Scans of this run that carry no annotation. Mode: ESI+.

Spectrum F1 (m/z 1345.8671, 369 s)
strong (>30%): 533.2543 593.2752 594.2783
medium (5-30%): 459.2181 534.2577 592.2675 871.5728 872.5745
weak (<5%): 460.2225

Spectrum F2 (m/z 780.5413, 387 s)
strong (>30%): 184.0733
medium (5-30%): 86.0970 125.0015 146.9818 262.2526 597.4858
weak (<5%): 780.5468

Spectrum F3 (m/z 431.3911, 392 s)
strong (>30%): 155.0704 431.3876
medium (5-30%): 87.0454 90.9772 111.0457 158.9662 173.0812 217.1105 226.9557 389.1847
weak (<5%): 119.0865

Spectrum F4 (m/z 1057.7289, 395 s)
strong (>30%): 779.5011 1057.7312
medium (5-30%): 81.0711 93.0713 95.0864 640.8604 780.5253 830.2004 897.7324
weak (<5%): 79.0554 346.3350

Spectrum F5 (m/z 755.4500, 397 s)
strong (>30%): 184.0734
medium (5-30%): 86.0970 124.9998 156.9637 325.2114 475.2195 755.4591

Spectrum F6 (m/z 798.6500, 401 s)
strong (>30%): 262.2528 731.4578
medium (5-30%): 121.1028 133.1027 156.9659 245.2308 250.2529 263.2566 280.2678 600.5712 601.5793 618.5861 619.5958 730.4494 732.4616
weak (<5%): 93.0713 94.0666 95.0870 135.1185 262.2270 301.2160 602.5961

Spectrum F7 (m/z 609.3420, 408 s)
strong (>30%): 609.3399
medium (5-30%): 81.0714 95.0861 109.1029 313.2736 337.2737 575.5001
weak (<5%): 83.0866 85.0776 85.1025 97.1025 106.8879 123.1181 130.9417 161.1341 216.0986 314.2806 447.3553 576.5063

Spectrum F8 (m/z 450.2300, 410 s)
strong (>30%): 155.0703 433.2066
medium (5-30%): 111.0456 156.0759 173.0833 217.1069 389.1864 434.2121

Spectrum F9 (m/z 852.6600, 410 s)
strong (>30%): 852.6530
medium (5-30%): 172.0990
weak (<5%): 87.0455 163.1896 194.7778 217.8776 233.9291 242.8486 248.0216 310.1014 348.2855 355.0740

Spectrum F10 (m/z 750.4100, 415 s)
strong (>30%): 709.3798 710.3831 711.3798
medium (5-30%): 615.5064 693.3558 694.3664

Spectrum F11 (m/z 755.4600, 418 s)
strong (>30%): 184.0733
medium (5-30%): 86.0970 124.9997 156.9637 325.2111 475.2200 755.4588

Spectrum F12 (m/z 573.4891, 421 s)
strong (>30%): 81.0714 95.0873 573.4868
medium (5-30%): 79.0517 79.0558 83.0872 85.1028 91.0556 93.0714 97.1025 105.0712 107.0871 109.1030 119.0870 121.1029 123.1181 133.1030 135.1183 137.1342 147.1185 173.0904
weak (<5%): 198.1476 211.9899 213.2700 225.1636 291.2368

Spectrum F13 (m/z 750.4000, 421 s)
strong (>30%): 709.3787 710.3842 711.3812
medium (5-30%): 87.0931 693.3651

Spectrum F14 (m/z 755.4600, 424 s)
strong (>30%): 184.0734
medium (5-30%): 86.0970 156.9639 325.2118 475.2200 755.4587
weak (<5%): 453.2378

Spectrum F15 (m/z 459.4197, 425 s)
strong (>30%): 459.4191
medium (5-30%): 90.9779 95.0871
weak (<5%): 89.0565 111.0820 120.9885 189.0146 270.1151 355.9125 435.4299

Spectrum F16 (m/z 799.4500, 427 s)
strong (>30%): 731.4576 732.4637
medium (5-30%): 156.9657 262.2560 301.2151 325.2168 453.2416 475.2288 476.2290 730.4621 733.4753
weak (<5%): 114.1040 184.0741 452.2271 524.3466 709.0992

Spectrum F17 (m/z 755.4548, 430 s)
strong (>30%): 184.0733
medium (5-30%): 86.0970 156.9638 325.2106 475.2198 755.4585
weak (<5%): 125.0001

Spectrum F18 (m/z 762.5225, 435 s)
strong (>30%): 81.0714 95.0860 573.4882 574.4917 575.5033
medium (5-30%): 79.0554 83.0870 85.1026 93.0712 101.0725 109.1028 120.9677 121.1029 123.1185 135.1183 164.0102 184.0737 239.2392 313.2771
weak (<5%): 95.0807 97.1023 107.0869 133.1031 185.0798 186.0805

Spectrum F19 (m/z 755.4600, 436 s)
strong (>30%): 184.0733 755.4584
medium (5-30%): 86.0970 156.9637 325.2111 475.2198
weak (<5%): 125.0001 453.2373

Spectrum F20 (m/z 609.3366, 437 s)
strong (>30%): 609.3365
weak (<5%): 89.0607 109.1024 243.0911 259.2870 472.4119 484.0233

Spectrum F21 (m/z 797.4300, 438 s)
strong (>30%): 156.9638 729.4438 730.4468 731.4586
medium (5-30%): 112.0882 184.0752 196.9975 262.2567 301.2159 323.2002 451.2208 473.2102 475.2241
weak (<5%): 124.9389 325.2159 453.2489

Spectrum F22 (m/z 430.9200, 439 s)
strong (>30%): 90.9772 158.9642 226.9514
medium (5-30%): 155.0713

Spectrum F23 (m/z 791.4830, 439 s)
strong (>30%): 198.9743 791.4789
medium (5-30%): 184.0754
weak (<5%): 146.9831

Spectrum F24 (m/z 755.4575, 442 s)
strong (>30%): 184.0734 755.4591
medium (5-30%): 86.0970 156.9640 325.2114 453.2365 475.2191
weak (<5%): 125.0001

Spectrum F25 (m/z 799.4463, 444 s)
strong (>30%): 731.4583 732.4631
medium (5-30%): 156.9657 184.0748 301.2164 325.2152 453.2398 475.2322 730.4625 733.4780
weak (<5%): 146.9830 451.2276

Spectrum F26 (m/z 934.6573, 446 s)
strong (>30%): 866.6681 867.6742
medium (5-30%): 731.4557 868.6968

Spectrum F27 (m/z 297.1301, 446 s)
strong (>30%): 162.9977 297.1304
medium (5-30%): 83.0868 87.0454 90.9781 95.0870 186.2233
weak (<5%): 81.0711 109.1022 135.0044 139.8470 154.1342 184.8912 231.0990 251.1270

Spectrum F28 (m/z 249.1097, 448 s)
strong (>30%): 81.0710 87.0452 161.0835 179.0954 249.1123
medium (5-30%): 90.9779 111.0454 124.0890 137.0839 145.0901 181.8978 208.9771

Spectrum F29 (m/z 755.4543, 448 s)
strong (>30%): 184.0733 755.4583
medium (5-30%): 86.0970 156.9637 325.2115 453.2374 475.2187
weak (<5%): 124.9999

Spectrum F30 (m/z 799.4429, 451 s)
strong (>30%): 731.4579 732.4638
medium (5-30%): 156.9637 184.0753 301.2169 325.2155 451.2215 475.2293 730.4629
weak (<5%): 124.9388 146.9835 453.2405 733.4777

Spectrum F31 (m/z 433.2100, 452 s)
strong (>30%): 155.0703
medium (5-30%): 87.0455 111.0457 149.0250 156.0756 162.9980 173.0834 217.1069 230.9877 433.2078
weak (<5%): 83.0505

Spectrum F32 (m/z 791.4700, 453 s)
strong (>30%): 198.9743
medium (5-30%): 195.0058 216.9865 791.4789

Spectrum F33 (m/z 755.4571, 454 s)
strong (>30%): 184.0734 755.4586
medium (5-30%): 86.0970 156.9638 325.2113 453.2366 475.2198
weak (<5%): 124.9999

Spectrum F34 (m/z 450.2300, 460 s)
strong (>30%): 155.0703 433.2070
medium (5-30%): 111.0443 156.0759 173.0809 217.1075 315.1938 389.1866 434.2110

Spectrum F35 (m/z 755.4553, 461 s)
strong (>30%): 184.0734 755.4585
medium (5-30%): 86.0970 156.9641 325.2109 475.2199
weak (<5%): 125.0001 453.2390

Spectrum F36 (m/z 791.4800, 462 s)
strong (>30%): 198.9743 791.4802
medium (5-30%): 86.0979 146.9838 184.0738 195.0030 216.9884
weak (<5%): 81.0713 176.9950 199.9812

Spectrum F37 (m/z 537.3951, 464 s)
strong (>30%): 537.3949
weak (<5%): 369.2074

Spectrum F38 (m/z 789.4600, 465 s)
strong (>30%): 198.9743
medium (5-30%): 216.9847 789.4641
weak (<5%): 176.9922

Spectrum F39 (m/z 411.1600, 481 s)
strong (>30%): 411.1620
weak (<5%): 84.8949 91.9264 193.9868 275.0110 301.1446

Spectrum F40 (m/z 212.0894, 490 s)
strong (>30%): 88.0771 130.0863 212.0928
medium (5-30%): 88.0722 102.9788 107.0880 113.9649 131.9757 144.0671 149.9423 152.0693 155.9756 188.9271 193.9322 203.9419

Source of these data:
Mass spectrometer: Q-Exactive
Sample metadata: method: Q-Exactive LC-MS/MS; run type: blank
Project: 3D-Maize I
Tags: Maize, Metabolomics, LC-MS/MS
